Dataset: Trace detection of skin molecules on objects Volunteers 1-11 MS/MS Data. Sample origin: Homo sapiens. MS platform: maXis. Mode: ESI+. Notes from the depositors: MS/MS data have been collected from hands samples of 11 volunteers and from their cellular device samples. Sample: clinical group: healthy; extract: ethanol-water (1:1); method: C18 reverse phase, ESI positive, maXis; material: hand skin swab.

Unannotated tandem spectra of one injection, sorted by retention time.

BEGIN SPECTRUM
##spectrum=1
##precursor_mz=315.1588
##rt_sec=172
ProductMz Intensity
149.0594 52
188.0690 58
211.0736 97
231.1269 43
237.0882 46
254.1926 39
256.1179 39
279.1373 100
297.1535 52
313.1613 54
END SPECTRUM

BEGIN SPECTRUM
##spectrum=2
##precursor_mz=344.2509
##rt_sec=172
ProductMz Intensity
105.0346 45
183.1049 43
187.0762 44
213.1594 67
220.0894 40
225.1370 49
251.1387 40
287.2012 47
325.1260 43
344.2490 100
END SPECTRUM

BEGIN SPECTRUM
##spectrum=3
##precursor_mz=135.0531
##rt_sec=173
ProductMz Intensity
97.9920 17
135.0524 100
END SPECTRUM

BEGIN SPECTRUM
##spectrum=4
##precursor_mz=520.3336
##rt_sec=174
ProductMz Intensity
133.0858 40
219.1001 57
229.8255 29
252.0566 27
302.1504 28
339.0757 27
475.2002 25
503.3062 61
515.7349 25
520.3268 100
END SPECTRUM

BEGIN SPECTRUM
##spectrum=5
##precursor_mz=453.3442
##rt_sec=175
ProductMz Intensity
181.0474 13
209.1643 21
226.1874 14
227.1792 21
322.2491 26
323.2504 26
435.3365 26
436.3293 20
451.2426 20
453.3434 100
END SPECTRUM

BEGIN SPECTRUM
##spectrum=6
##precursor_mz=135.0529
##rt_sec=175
ProductMz Intensity
135.0511 100
END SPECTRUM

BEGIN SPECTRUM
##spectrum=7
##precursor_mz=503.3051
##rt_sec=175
ProductMz Intensity
89.0630 53
133.0809 100
221.1399 51
265.1729 61
403.9934 54
433.7276 51
455.1942 51
468.2672 53
494.5479 51
503.3044 89
END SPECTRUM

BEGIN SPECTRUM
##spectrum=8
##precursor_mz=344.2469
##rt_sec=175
ProductMz Intensity
130.1241 73
140.0455 45
155.1298 51
181.0506 100
187.1497 45
199.0584 45
213.1590 53
295.0877 44
325.0908 52
329.0755 46
END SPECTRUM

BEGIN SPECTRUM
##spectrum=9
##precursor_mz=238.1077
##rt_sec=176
ProductMz Intensity
109.0636 22
120.0791 100
121.0816 22
131.0827 23
142.1008 26
166.0846 64
181.0842 31
184.9145 22
192.1022 100
238.1040 57
END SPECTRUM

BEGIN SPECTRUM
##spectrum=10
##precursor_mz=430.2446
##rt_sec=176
ProductMz Intensity
112.0878 9
115.0380 17
123.1183 15
136.0752 15
159.0662 13
216.1226 58
217.1254 15
299.0782 9
391.1651 9
430.2441 100
END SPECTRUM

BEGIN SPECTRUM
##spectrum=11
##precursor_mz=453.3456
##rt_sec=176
ProductMz Intensity
113.1050 12
167.0785 12
181.0458 18
209.1640 15
227.1140 13
322.2470 23
435.3353 30
451.2164 13
451.2461 24
453.3434 100
END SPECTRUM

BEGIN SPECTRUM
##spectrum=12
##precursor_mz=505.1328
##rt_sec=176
ProductMz Intensity
120.0904 15
177.1154 24
205.0566 14
244.2557 16
287.1002 14
291.1584 14
318.0607 16
456.2305 20
503.1973 16
505.1332 100
END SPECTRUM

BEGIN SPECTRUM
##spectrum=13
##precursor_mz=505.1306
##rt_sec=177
ProductMz Intensity
156.9785 11
160.1013 11
197.1345 12
209.1582 10
264.0080 11
336.7874 14
343.3046 12
485.2601 12
503.5545 13
505.1306 100
END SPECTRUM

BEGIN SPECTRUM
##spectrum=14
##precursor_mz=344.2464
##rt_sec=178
ProductMz Intensity
123.0398 15
130.1229 47
135.0934 15
181.0487 100
182.0500 28
199.0564 15
213.1628 19
231.0939 16
325.0916 18
344.2451 27
END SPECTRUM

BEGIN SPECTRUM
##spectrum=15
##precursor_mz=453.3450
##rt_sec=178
ProductMz Intensity
151.0362 30
181.0486 20
227.1681 18
419.1768 19
420.2281 19
435.3354 23
436.3415 21
450.8811 20
451.2535 56
453.3445 100
END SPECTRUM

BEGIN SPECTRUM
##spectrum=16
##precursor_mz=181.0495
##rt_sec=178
ProductMz Intensity
81.0701 12
95.0824 14
138.0358 16
141.9610 32
146.0253 18
153.0565 13
159.9696 23
163.0414 12
165.0896 14
181.0491 100
END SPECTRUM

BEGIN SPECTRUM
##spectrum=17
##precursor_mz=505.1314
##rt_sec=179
ProductMz Intensity
86.0953 18
87.0576 17
133.0995 22
141.0925 20
210.1553 23
221.0554 19
249.0848 20
265.1415 25
447.0584 17
505.1306 100
END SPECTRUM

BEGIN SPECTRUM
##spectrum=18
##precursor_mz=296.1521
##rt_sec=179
ProductMz Intensity
89.0602 32
97.0767 34
101.0574 29
133.0827 31
139.0470 33
143.0946 34
151.0376 31
257.0768 31
279.1568 29
296.1492 100
END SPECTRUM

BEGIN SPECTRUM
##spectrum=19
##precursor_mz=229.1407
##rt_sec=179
ProductMz Intensity
93.0703 12
111.9298 10
128.9487 18
129.9352 3
151.0205 11
156.9908 16
163.9415 12
210.1054 4
214.9183 15
229.1394 100
END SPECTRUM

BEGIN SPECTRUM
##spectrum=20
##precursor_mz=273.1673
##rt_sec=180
ProductMz Intensity
86.0565 10
137.1118 14
207.0978 15
209.0199 15
215.1281 10
253.8248 10
261.9145 13
262.1302 14
265.8009 10
273.1684 100
END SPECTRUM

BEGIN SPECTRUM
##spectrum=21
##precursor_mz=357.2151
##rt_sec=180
ProductMz Intensity
123.1157 30
143.0944 17
159.0634 46
202.1047 59
216.1229 56
217.1272 20
250.1538 100
309.0762 17
354.9016 22
357.2124 85
END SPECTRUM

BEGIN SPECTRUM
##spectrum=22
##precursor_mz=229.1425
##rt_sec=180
ProductMz Intensity
114.0460 20
148.0920 20
178.0528 17
183.1040 17
189.0618 17
210.1539 17
217.1340 17
218.0757 21
221.1084 15
229.1393 100
END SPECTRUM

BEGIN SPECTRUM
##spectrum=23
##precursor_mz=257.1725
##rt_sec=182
ProductMz Intensity
113.0583 11
114.0948 10
154.9910 13
194.0993 9
203.0646 11
215.2039 11
229.1022 12
242.0008 9
248.0936 16
257.1732 100
END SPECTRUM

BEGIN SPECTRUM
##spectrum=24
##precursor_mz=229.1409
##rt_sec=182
ProductMz Intensity
96.9845 14
130.1210 23
143.9964 15
157.1202 17
168.1365 17
187.9884 16
195.1176 18
211.1443 17
222.0053 17
229.1418 100
END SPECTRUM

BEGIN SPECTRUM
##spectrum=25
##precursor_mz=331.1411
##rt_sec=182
ProductMz Intensity
115.0421 55
143.0933 78
159.0658 62
190.1270 51
201.0292 55
216.1385 75
255.0111 51
261.8317 100
329.1506 81
331.1407 62
END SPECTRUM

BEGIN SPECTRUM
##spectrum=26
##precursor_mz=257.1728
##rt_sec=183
ProductMz Intensity
98.0233 12
176.1338 19
177.0879 14
181.0133 11
184.0551 12
201.1757 11
213.0704 14
213.1575 15
221.1172 11
257.1737 100
END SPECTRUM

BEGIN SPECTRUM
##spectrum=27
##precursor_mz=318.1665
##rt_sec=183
ProductMz Intensity
111.0413 13
124.0808 15
177.0614 14
199.0627 14
202.1105 14
245.1450 16
267.1772 16
270.2176 13
298.1186 13
318.1652 100
END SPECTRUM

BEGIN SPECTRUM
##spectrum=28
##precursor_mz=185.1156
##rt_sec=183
ProductMz Intensity
101.0612 27
101.9469 30
127.0897 27
143.0076 34
143.9175 34
143.9973 43
156.0027 26
163.1121 30
181.1230 26
185.1137 100
END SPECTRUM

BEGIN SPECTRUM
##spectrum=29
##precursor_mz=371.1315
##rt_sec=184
ProductMz Intensity
84.0432 43
201.0290 56
209.1551 60
298.8849 49
307.0791 48
313.1970 100
334.6983 50
355.2122 90
369.2260 52
371.1297 94
END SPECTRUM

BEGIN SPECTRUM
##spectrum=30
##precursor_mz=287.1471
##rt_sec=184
ProductMz Intensity
113.0540 34
131.1052 40
161.0787 38
172.1314 44
185.1197 46
244.1837 35
278.0926 44
285.1389 80
285.2692 45
287.1491 100
END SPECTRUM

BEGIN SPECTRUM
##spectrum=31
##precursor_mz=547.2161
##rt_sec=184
ProductMz Intensity
149.0009 11
178.1138 11
256.0539 11
267.1514 15
506.2751 12
537.1907 12
544.2946 11
544.7098 12
545.2012 13
547.2136 100
END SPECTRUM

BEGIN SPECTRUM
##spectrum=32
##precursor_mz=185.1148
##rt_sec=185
ProductMz Intensity
99.0619 27
101.9490 26
105.9333 18
142.0650 29
142.9791 28
143.9940 24
146.1091 30
152.1517 21
169.0145 27
185.1135 100
END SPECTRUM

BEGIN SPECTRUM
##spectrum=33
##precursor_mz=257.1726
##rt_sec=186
ProductMz Intensity
109.0635 17
116.0298 15
171.1415 12
190.8407 13
211.0606 17
223.1329 13
229.1354 13
240.8482 17
241.1755 13
257.1720 100
END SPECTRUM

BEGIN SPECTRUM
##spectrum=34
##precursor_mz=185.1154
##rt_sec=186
ProductMz Intensity
124.0831 19
125.9868 15
139.1102 14
143.9998 23
146.0491 20
153.9577 17
162.0092 22
163.1122 18
168.1366 19
185.1132 100
END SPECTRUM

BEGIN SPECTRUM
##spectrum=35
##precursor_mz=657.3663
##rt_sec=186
ProductMz Intensity
181.0510 9
307.1421 5
393.1575 5
393.1858 5
396.1722 7
526.0614 5
653.5710 6
654.3125 5
654.7360 5
657.3666 100
END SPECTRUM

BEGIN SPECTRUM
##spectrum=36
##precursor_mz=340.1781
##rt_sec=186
ProductMz Intensity
101.0593 18
111.0540 17
151.0693 16
160.9880 15
167.1117 15
215.0844 15
221.0522 18
291.1003 15
319.1040 28
340.1767 100
END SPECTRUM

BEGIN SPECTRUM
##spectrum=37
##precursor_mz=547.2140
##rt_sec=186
ProductMz Intensity
250.1687 19
267.1555 32
284.2861 18
285.1317 31
319.1075 22
413.6646 18
456.8802 18
469.7098 21
541.6115 19
547.2103 100
END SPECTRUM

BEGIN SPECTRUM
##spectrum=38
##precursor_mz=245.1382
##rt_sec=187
ProductMz Intensity
107.0858 32
121.1015 30
125.0974 26
172.1037 28
189.1069 28
192.8159 31
195.1399 26
199.0433 32
204.9282 31
245.1378 100
END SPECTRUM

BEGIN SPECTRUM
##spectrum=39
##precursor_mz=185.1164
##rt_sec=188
ProductMz Intensity
97.0609 22
98.9749 10
116.9744 17
126.9665 22
143.9982 20
147.0869 22
155.8986 10
163.1135 14
181.1152 8
185.1142 100
END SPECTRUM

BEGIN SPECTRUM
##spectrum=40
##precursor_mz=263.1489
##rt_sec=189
ProductMz Intensity
89.0602 22
113.0595 59
148.1188 24
173.0588 28
189.1106 100
190.0592 29
205.0824 41
217.0861 34
221.0495 25
227.1277 54
END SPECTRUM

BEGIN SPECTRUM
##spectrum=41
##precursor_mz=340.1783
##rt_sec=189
ProductMz Intensity
155.0952 24
168.1058 27
177.1143 21
199.1333 26
211.0637 24
225.1102 21
266.1677 21
321.1184 22
324.1370 22
340.1787 100
END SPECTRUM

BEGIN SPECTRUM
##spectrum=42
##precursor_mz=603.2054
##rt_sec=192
ProductMz Intensity
116.0727 13
209.0476 16
227.0587 33
245.0687 21
263.0766 15
265.1099 10
415.1657 47
416.1667 28
434.1710 10
603.2020 100
END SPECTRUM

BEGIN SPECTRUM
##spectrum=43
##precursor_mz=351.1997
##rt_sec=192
ProductMz Intensity
97.1021 20
144.0764 21
167.0681 25
189.1095 21
200.0436 21
237.0545 25
256.1210 25
310.0861 100
321.1575 21
328.0949 20
END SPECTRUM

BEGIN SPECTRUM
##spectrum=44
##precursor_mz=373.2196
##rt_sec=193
ProductMz Intensity
109.1019 86
133.0841 47
165.1610 41
177.1063 44
188.1093 40
189.1111 45
193.1586 64
211.1691 100
274.0252 44
373.2151 39
END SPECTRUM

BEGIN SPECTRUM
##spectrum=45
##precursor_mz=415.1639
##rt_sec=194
ProductMz Intensity
119.0551 26
188.0786 29
227.0575 35
245.0678 53
263.0764 39
277.0923 29
320.0962 26
384.2013 34
397.2381 29
415.1641 100
END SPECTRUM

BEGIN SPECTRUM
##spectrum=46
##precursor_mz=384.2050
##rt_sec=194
ProductMz Intensity
89.0587 10
133.0827 10
199.1305 8
219.1728 7
229.1989 9
241.1201 7
283.1718 7
301.2248 8
327.2156 13
384.2050 100
END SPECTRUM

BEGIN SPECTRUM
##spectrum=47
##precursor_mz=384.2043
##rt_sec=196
ProductMz Intensity
133.0852 44
177.1195 24
211.0965 29
240.1143 26
327.2183 43
340.2158 23
346.0219 25
364.2471 24
382.2527 22
384.2055 100
END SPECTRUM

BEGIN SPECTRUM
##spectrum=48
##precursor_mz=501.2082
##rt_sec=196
ProductMz Intensity
130.0985 25
244.8714 33
371.2190 29
383.0842 33
440.2551 27
462.7531 30
471.1682 27
498.6922 34
499.2509 29
501.2082 100
END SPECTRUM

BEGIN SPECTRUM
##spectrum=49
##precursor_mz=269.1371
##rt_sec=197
ProductMz Intensity
97.1002 14
140.1161 16
167.0347 14
181.0939 14
211.0964 29
222.0945 20
260.1216 15
260.1761 15
263.0972 13
269.1376 100
END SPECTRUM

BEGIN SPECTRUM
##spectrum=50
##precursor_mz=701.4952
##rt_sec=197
ProductMz Intensity
263.0894 7
283.0937 7
316.0878 7
405.4258 7
469.1326 8
551.1421 7
654.1105 7
698.3615 7
698.8240 7
701.4938 100
END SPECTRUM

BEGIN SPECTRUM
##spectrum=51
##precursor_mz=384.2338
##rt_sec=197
ProductMz Intensity
89.0639 51
102.0696 46
165.9210 41
243.1533 40
327.2057 51
328.1813 45
375.7968 41
382.1776 41
382.2218 45
384.2307 100
END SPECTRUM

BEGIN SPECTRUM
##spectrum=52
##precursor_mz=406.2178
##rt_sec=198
ProductMz Intensity
133.0853 6
196.0886 6
234.0783 5
308.0877 5
359.1936 7
375.1842 5
388.1178 6
395.2271 6
404.2309 12
406.2170 100
END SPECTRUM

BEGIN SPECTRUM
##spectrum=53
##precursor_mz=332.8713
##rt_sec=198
ProductMz Intensity
123.1178 100
145.0630 36
156.1024 34
157.0656 39
159.0635 42
178.0583 35
202.1062 59
216.1182 85
261.8300 74
322.1706 37
END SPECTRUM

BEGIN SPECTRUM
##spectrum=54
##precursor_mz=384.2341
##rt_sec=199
ProductMz Intensity
102.0648 56
133.0822 48
176.0444 53
266.8235 59
306.1498 49
344.0233 52
351.1425 58
373.1106 48
382.2199 59
384.2374 100
END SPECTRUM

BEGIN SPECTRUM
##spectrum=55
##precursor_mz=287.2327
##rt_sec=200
ProductMz Intensity
89.0658 15
93.0742 15
125.0532 14
127.1134 14
153.0757 14
184.1686 100
191.0387 14
200.9279 18
234.0022 17
287.2314 19
END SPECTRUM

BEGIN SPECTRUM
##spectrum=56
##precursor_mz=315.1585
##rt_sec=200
ProductMz Intensity
97.0257 28
107.0508 100
121.0097 31
133.0643 48
183.1660 28
216.0628 26
237.1495 26
267.1712 39
298.2050 24
300.1487 36
END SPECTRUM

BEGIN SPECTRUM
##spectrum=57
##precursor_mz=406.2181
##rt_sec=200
ProductMz Intensity
133.0850 40
146.0876 23
155.0947 53
177.1118 45
199.1236 36
247.1487 24
254.1197 24
395.7208 25
403.8656 27
406.2184 100
END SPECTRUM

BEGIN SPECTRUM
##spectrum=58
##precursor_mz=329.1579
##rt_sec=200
ProductMz Intensity
97.0629 54
123.0287 49
137.0630 52
216.1183 60
230.0759 48
243.1161 45
259.0673 51
274.0681 50
313.1844 42
329.1602 100
END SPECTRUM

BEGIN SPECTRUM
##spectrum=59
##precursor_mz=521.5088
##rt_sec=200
ProductMz Intensity
191.0635 58
194.1189 54
225.1907 48
287.1419 56
310.0772 48
372.6804 64
423.0537 61
498.4827 100
509.2515 51
518.0186 61
END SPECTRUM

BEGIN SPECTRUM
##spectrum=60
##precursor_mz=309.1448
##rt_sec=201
ProductMz Intensity
121.0994 72
123.0838 64
168.0593 84
179.1454 97
221.0790 65
247.7650 74
273.1469 78
291.1341 100
293.1401 64
307.1529 78
END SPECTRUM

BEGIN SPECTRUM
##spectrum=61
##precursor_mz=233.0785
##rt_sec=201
ProductMz Intensity
163.0641 8
204.0922 10
206.9749 10
207.0493 11
214.1696 8
214.1900 8
215.1439 6
215.9400 8
220.0039 8
233.0782 100
END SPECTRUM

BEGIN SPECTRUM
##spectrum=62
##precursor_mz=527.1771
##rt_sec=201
ProductMz Intensity
142.0225 8
155.0704 8
181.0496 100
182.0548 16
185.0782 29
199.0574 12
317.2169 7
325.0884 6
343.1009 21
480.2562 7
END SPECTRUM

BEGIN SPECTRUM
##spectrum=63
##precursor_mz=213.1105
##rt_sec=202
ProductMz Intensity
82.0237 22
84.9587 34
107.0376 28
129.0481 24
150.0640 41
151.0719 31
172.0613 36
179.1640 24
183.0880 48
213.1097 100
END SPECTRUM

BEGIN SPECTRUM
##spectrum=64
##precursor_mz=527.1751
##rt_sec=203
ProductMz Intensity
181.0501 100
182.0524 18
185.0805 40
186.0778 11
269.0959 12
319.1477 11
325.0894 10
343.1124 21
358.1802 11
525.2865 11
END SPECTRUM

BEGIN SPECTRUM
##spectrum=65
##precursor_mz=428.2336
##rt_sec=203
ProductMz Intensity
133.0862 32
199.1248 29
200.1280 34
254.1767 28
265.1497 35
301.1797 28
311.1568 29
349.1104 30
374.1369 31
428.2292 100
END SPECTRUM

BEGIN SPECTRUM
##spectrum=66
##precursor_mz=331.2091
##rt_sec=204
ProductMz Intensity
113.0625 11
115.0384 11
143.0969 19
190.1243 11
217.1222 11
226.2184 11
241.0983 11
261.8343 24
303.0636 10
331.2075 100
END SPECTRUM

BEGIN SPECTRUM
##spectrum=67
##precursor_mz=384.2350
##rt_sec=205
ProductMz Intensity
91.0532 20
153.0928 18
205.1325 30
255.1033 19
267.0930 20
267.7923 19
347.1750 20
351.1608 21
366.8440 19
384.2336 100
END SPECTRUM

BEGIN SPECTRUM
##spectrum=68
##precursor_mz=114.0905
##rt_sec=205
ProductMz Intensity
86.0608 16
96.9062 20
100.9794 10
102.0093 15
114.0902 100
END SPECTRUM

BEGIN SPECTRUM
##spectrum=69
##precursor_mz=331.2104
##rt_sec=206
ProductMz Intensity
143.0933 8
190.1242 9
209.1434 8
233.0962 8
261.8325 8
307.1525 9
317.7942 8
328.1559 9
329.1967 10
331.2086 100
END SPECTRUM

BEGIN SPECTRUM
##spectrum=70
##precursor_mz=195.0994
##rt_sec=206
ProductMz Intensity
83.9295 18
104.0604 25
131.0005 17
134.0710 29
135.0539 33
136.0704 21
138.9906 16
172.0402 24
188.9687 19
195.1003 100
END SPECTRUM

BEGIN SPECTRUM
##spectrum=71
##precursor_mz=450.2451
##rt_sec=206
ProductMz Intensity
89.0614 23
107.0704 16
133.0857 43
133.1101 16
155.1049 17
170.1048 20
406.8684 18
430.2012 21
448.2526 19
450.2456 100
END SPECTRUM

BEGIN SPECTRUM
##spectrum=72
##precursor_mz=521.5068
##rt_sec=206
ProductMz Intensity
202.0711 100
205.2015 75
291.2190 74
325.0934 82
433.9675 93
451.4843 74
498.4836 82
508.5017 75
519.1613 75
519.3679 95
END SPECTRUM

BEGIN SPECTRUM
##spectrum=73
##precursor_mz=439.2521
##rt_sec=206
ProductMz Intensity
111.0812 55
165.0535 55
166.0900 56
173.0644 58
249.1127 52
271.0568 56
278.0928 57
319.7117 55
437.2482 100
439.2562 74
END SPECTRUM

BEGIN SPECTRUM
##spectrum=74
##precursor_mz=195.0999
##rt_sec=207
ProductMz Intensity
109.1009 9
130.8868 9
135.0543 24
136.0741 11
149.0301 10
153.0485 10
172.0455 11
176.9769 11
177.0616 12
195.0984 100
END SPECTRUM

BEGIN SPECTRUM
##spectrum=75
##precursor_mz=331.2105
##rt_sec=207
ProductMz Intensity
143.0909 20
199.1274 8
202.1116 7
216.1341 9
285.0411 7
286.0695 7
320.6905 7
329.1969 16
329.2304 7
331.2101 100
END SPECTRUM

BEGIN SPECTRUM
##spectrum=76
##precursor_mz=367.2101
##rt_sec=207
ProductMz Intensity
129.0976 27
200.0969 26
219.1078 27
226.0958 30
245.0611 30
251.1277 69
309.1641 41
349.2011 29
365.1883 58
367.2098 100
END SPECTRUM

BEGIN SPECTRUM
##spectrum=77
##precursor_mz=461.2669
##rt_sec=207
ProductMz Intensity
89.0556 100
93.0108 66
133.0928 85
144.0758 72
177.1094 67
188.1070 81
221.1439 66
249.1505 74
273.1138 69
417.1669 66
END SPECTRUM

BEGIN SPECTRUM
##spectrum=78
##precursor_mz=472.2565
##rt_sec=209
ProductMz Intensity
127.1146 32
133.0866 57
177.0538 29
182.0426 34
187.1008 29
221.1426 49
272.1847 27
469.3248 31
469.8438 33
472.2560 100
END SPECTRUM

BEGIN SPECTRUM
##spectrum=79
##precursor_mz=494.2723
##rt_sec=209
ProductMz Intensity
114.0970 11
132.1048 12
178.1220 11
283.1641 11
355.1904 11
378.1100 12
392.6532 12
483.2801 11
492.2420 11
494.2671 100
END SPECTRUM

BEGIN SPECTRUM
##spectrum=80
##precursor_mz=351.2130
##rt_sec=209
ProductMz Intensity
137.0993 21
177.0830 18
216.1037 19
235.0913 19
240.1729 18
267.1062 19
293.0721 21
334.2032 34
349.1949 42
351.2129 100
END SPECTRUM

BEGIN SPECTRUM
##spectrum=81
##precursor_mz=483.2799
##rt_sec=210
ProductMz Intensity
133.0850 41
134.0872 39
166.0926 55
210.1141 100
263.1489 42
437.1392 42
459.2374 42
479.6679 49
481.2413 49
483.2827 86
END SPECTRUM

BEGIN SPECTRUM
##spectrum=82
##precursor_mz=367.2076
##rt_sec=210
ProductMz Intensity
91.0514 18
251.1279 28
263.0682 17
300.1969 19
307.0971 18
309.1760 25
315.1869 19
320.9508 20
339.1161 18
367.2060 100
END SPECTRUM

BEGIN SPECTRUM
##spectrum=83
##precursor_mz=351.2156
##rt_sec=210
ProductMz Intensity
85.0319 35
131.0804 31
167.0347 32
172.0117 40
189.0810 38
239.1015 31
319.1966 32
327.0655 36
345.9257 38
351.2175 100
END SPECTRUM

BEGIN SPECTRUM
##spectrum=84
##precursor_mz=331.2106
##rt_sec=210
ProductMz Intensity
128.9441 27
180.0970 28
186.9212 28
209.0229 38
249.1091 30
255.0940 30
285.6999 28
298.0814 30
329.1945 40
331.2083 100
END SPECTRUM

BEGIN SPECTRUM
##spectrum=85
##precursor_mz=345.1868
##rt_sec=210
ProductMz Intensity
110.0670 39
132.0408 45
146.1189 47
163.0793 57
179.0709 38
227.1649 54
231.1723 52
275.1796 39
343.1761 48
345.1836 100
END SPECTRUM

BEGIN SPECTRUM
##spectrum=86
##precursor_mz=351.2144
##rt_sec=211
ProductMz Intensity
107.0561 14
169.0690 14
235.0868 20
241.1479 13
242.1620 12
304.0966 13
316.0384 13
333.2000 15
349.1978 26
351.2112 100
END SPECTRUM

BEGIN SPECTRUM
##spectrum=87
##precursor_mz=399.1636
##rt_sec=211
ProductMz Intensity
97.0688 17
112.0645 23
125.0622 18
183.0557 24
203.1046 17
254.1134 21
313.2056 21
353.1056 18
397.2738 18
399.1608 100
END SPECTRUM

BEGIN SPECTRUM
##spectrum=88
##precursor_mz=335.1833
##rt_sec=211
ProductMz Intensity
183.0988 94
184.0986 94
198.7938 89
209.1120 69
227.0390 69
248.9529 89
251.1356 72
261.8374 100
333.1656 91
333.1978 75
END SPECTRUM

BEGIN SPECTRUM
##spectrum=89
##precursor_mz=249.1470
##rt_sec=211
ProductMz Intensity
135.0516 35
147.0797 43
161.0942 38
162.0473 42
163.0285 38
203.0252 36
221.0938 35
228.0550 38
238.0999 38
249.1493 100
END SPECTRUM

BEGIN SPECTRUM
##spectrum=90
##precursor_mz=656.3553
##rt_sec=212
ProductMz Intensity
186.1254 33
253.0936 27
351.7168 22
547.8741 22
565.6410 27
570.1436 23
641.6171 23
653.3801 31
654.0244 24
656.3542 100
END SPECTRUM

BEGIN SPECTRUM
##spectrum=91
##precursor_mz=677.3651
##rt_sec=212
ProductMz Intensity
254.1452 30
272.2044 29
370.6943 28
537.1132 29
634.7739 32
634.8741 29
666.3806 30
674.8641 28
675.4013 30
677.3645 100
END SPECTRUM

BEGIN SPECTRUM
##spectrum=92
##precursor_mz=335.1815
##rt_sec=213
ProductMz Intensity
91.0514 23
147.1256 20
216.0892 20
225.0834 23
266.1548 27
288.8349 24
313.2057 23
333.1362 20
333.2088 37
335.1813 100
END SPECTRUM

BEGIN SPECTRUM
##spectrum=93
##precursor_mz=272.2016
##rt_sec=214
ProductMz Intensity
101.8608 18
123.1148 18
137.1376 19
166.0825 17
213.1305 19
215.1447 19
225.9406 22
230.0337 22
253.1348 17
272.2017 100
END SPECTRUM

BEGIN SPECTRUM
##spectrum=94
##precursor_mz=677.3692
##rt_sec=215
ProductMz Intensity
91.0571 35
199.0604 36
582.6491 43
628.3712 35
646.6346 37
666.8536 35
672.3088 35
674.3168 35
674.6366 41
677.3632 100
END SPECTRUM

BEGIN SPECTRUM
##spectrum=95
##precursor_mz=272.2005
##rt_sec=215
ProductMz Intensity
169.0846 22
173.0829 23
184.0258 29
209.1610 26
215.1458 32
217.0785 23
230.0669 23
250.1060 28
260.0704 23
272.1999 100
END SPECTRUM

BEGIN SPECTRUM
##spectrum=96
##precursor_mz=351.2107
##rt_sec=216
ProductMz Intensity
164.0612 25
195.1012 24
235.0995 25
246.8987 22
255.1004 23
272.3127 30
303.1263 25
309.1954 26
349.2005 44
351.2111 100
END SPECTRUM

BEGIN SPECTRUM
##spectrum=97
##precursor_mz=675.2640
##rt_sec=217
ProductMz Intensity
151.0392 100
169.0485 35
181.0515 70
235.1201 22
295.0859 23
313.0900 66
331.1623 23
343.1101 26
343.1568 26
647.3475 31
END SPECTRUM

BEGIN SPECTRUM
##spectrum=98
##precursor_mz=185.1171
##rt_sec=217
ProductMz Intensity
97.9900 73
101.0394 62
115.0635 79
120.0402 50
123.1235 100
123.9392 59
125.9913 73
145.1084 83
163.1188 71
181.1180 55
END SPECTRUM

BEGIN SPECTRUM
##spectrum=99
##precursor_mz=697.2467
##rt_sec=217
ProductMz Intensity
230.2055 19
484.4975 17
506.1234 17
624.4929 17
628.6849 16
651.0011 15
675.7318 17
694.7162 17
695.7149 19
697.2480 100
END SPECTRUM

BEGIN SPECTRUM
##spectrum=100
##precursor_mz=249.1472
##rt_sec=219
ProductMz Intensity
135.0494 52
184.1337 100
185.1418 76
189.0510 81
193.0812 74
201.1451 69
220.1072 88
225.9974 72
231.0968 57
242.1063 71
END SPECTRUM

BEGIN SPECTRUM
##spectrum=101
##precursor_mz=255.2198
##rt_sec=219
ProductMz Intensity
91.0552 42
123.1126 43
123.1346 43
179.1428 36
197.0172 36
212.0994 42
220.2105 34
237.1006 36
249.0754 39
255.2192 100
END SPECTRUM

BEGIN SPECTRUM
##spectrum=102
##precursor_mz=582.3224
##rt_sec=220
ProductMz Intensity
152.0907 33
167.0401 34
190.1055 34
287.1847 37
300.1594 35
302.1198 38
365.0908 34
523.6111 41
579.8434 34
582.3251 100
END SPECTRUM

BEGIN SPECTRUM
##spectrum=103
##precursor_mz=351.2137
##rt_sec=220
ProductMz Intensity
167.1044 22
173.0334 21
181.0888 25
212.1199 21
222.0355 24
258.8372 22
334.1901 21
349.1953 30
349.3154 22
351.2085 100
END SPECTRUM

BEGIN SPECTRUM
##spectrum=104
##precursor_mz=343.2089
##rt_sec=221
ProductMz Intensity
173.0987 24
207.0894 20
209.0978 20
233.1088 45
256.1244 24
258.1240 21
279.2188 24
289.1427 21
303.0502 24
343.2083 100
END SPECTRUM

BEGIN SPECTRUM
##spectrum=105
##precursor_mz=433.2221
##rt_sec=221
ProductMz Intensity
107.0490 79
131.0478 47
173.0975 45
193.1366 39
240.0991 38
307.1659 100
336.1744 33
349.1759 35
361.1840 47
378.1024 42
END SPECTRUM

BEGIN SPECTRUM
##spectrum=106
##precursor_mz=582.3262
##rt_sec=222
ProductMz Intensity
188.1061 65
221.1472 70
245.1144 74
265.1677 70
541.6308 72
568.4070 64
580.0108 71
580.0501 94
580.4478 71
582.3185 100
END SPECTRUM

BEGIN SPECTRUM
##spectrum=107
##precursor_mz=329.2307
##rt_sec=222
ProductMz Intensity
82.8762 5
141.0879 6
180.9442 6
183.1016 7
190.1164 6
205.1763 6
209.9989 6
223.0768 7
229.1026 5
329.2293 100
END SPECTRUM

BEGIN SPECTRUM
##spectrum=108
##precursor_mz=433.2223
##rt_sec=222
ProductMz Intensity
131.0499 44
133.0897 32
189.1248 27
217.0962 28
225.0954 34
307.1674 100
361.1829 37
397.2503 42
408.2504 27
409.1149 27
END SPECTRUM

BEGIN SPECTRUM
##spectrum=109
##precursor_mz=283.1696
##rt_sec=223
ProductMz Intensity
107.0521 92
117.0391 40
133.0621 39
141.0619 35
141.1091 39
243.1349 38
253.1253 41
264.0952 49
277.0992 36
283.1671 100
END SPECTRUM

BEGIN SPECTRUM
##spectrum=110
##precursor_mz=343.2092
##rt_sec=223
ProductMz Intensity
95.1173 24
134.1081 27
135.0841 27
204.0923 25
232.0290 26
233.0784 25
301.8293 25
306.2022 25
335.0886 27
343.2065 100
END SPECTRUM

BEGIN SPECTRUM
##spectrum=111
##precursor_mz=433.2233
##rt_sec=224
ProductMz Intensity
102.0697 38
257.8142 42
307.1681 100
308.1733 38
349.1797 43
361.1834 40
388.0403 35
395.1166 37
420.7133 36
433.2276 41
END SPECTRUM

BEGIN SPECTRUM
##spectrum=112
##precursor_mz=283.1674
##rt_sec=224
ProductMz Intensity
89.8918 21
95.0475 24
107.0294 25
107.0475 100
189.1338 35
203.1075 26
205.1905 21
236.1798 22
260.0898 26
283.1693 28
END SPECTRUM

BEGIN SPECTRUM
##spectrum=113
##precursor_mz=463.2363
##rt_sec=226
ProductMz Intensity
149.1007 50
183.1122 50
187.1143 49
239.1537 47
332.1567 54
367.9613 48
439.9046 50
448.2408 50
451.2397 48
461.2424 100
END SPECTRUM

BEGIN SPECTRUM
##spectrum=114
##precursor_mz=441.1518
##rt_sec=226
ProductMz Intensity
123.0433 100
173.0907 52
188.0951 59
239.9356 55
280.1500 65
298.1673 55
420.9905 53
429.9666 64
439.2259 57
441.1518 72
END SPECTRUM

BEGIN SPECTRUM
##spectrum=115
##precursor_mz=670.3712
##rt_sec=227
ProductMz Intensity
86.0971 28
119.0985 27
296.1992 27
553.9801 25
640.4236 28
648.4042 33
656.6514 31
657.0032 28
665.0877 28
670.3691 100
END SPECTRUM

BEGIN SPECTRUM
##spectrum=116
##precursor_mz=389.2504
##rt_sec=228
ProductMz Intensity
213.1260 7
218.0877 7
254.0754 7
256.9334 7
276.1398 7
277.1752 7
339.1418 7
369.1450 9
371.1463 8
389.2506 100
END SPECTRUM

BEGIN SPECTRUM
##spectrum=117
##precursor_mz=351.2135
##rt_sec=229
ProductMz Intensity
165.0894 21
189.0455 23
189.0838 21
237.0974 22
295.0126 24
318.1422 19
319.1789 19
331.1932 20
349.1665 21
351.2144 100
END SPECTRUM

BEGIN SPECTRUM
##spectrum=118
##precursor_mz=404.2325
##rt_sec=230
ProductMz Intensity
128.0716 67
157.0805 73
157.0980 68
228.0591 68
245.1423 71
301.1660 79
331.2035 100
342.2033 88
343.1937 77
402.7313 82
END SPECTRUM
